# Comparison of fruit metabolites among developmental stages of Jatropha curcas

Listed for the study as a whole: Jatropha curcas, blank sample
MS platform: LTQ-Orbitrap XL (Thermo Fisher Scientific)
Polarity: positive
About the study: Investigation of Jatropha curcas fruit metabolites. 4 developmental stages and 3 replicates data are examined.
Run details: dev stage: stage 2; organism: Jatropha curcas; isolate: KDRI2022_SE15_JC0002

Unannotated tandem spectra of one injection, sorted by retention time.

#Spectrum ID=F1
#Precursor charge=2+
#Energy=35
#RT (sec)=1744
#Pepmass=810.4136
# mass/charge	Abund
665.8876	9
666.6436	7
680.0891	52
681.1716	10
722.3943	7
723.1503	8
727.8384	5
736.6037	100
737.6008	16
788.1063	14
793.5639	7
802.0673	10
1065.3954	10
1066.4913	4
1164.4985	19
1165.4766	12
1221.5524	7
1222.5361	5

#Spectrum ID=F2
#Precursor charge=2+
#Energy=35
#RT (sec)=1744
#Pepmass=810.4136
# mass/charge	Abund
666.1069	13
679.8353	34
680.5739	26
722.5954	13
736.6016	100
737.5858	22
787.8465	9
788.5336	13
793.8242	8
801.8408	25
802.5244	7
994.3223	4
1065.4098	8
1066.4078	5
1164.5081	17
1165.5355	12
1221.5029	7
1222.5765	6

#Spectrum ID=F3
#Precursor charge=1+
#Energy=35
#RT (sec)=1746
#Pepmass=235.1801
# mass/charge	Abund
86.0381	100
87.0607	6
166.0166	4

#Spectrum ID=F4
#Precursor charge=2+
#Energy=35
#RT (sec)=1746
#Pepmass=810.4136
# mass/charge	Abund
666.1121	11
679.8033	28
680.4188	24
681.0816	9
722.6352	13
736.6166	100
737.5916	19
788.1912	17
793.2512	5
801.8110	25
802.5200	7
994.3229	4
1065.5447	9
1066.4585	4
1164.4570	18
1165.5527	11
1221.5112	7
1222.5347	6

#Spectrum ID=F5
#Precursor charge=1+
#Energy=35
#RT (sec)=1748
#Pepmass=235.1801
# mass/charge	Abund
86.0465	100
87.0460	5
166.1040	4

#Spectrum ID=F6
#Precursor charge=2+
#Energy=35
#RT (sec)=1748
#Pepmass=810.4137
# mass/charge	Abund
665.8615	10
666.5656	16
680.0536	82
681.0646	19
722.3634	13
723.0859	15
736.4235	97
737.0651	100
738.0724	11
787.7676	10
788.4004	21
801.8170	37
802.5311	11
1065.4319	14
1066.4578	10
1164.4780	30
1165.4932	20
1221.4867	12

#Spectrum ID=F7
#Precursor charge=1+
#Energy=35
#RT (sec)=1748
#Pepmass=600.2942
# mass/charge	Abund
350.2849	3
368.2258	4
453.1865	100
582.2704	1

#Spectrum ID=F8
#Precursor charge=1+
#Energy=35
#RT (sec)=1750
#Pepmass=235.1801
# mass/charge	Abund
86.0365	100
87.0509	6
166.0813	4

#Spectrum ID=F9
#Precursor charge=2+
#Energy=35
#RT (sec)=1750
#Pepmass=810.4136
# mass/charge	Abund
666.1168	11
679.8539	27
680.5552	32
681.4933	4
722.6439	15
736.6183	100
737.6029	20
788.1302	14
789.1219	4
793.3607	5
801.8387	25
802.5196	8
994.5081	4
1065.4229	8
1164.4941	18
1165.5385	11
1221.5520	7
1222.5093	6

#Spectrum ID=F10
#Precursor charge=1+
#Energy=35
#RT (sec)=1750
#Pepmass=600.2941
# mass/charge	Abund
350.2068	3
368.1983	5
453.2083	100
582.3421	1

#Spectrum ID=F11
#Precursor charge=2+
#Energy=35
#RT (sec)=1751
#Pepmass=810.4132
# mass/charge	Abund
666.0626	12
679.8217	27
680.5674	25
722.6028	12
728.0887	4
736.5983	100
737.5789	18
788.0590	14
789.0618	4
793.1185	5
801.7903	14
994.4438	4
1065.4003	7
1066.4816	4
1164.4363	15
1165.5265	10
1221.5060	8
1222.5939	5

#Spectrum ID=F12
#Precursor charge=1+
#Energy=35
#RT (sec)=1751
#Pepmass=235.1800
# mass/charge	Abund
86.0279	100
87.0298	7
166.0859	5
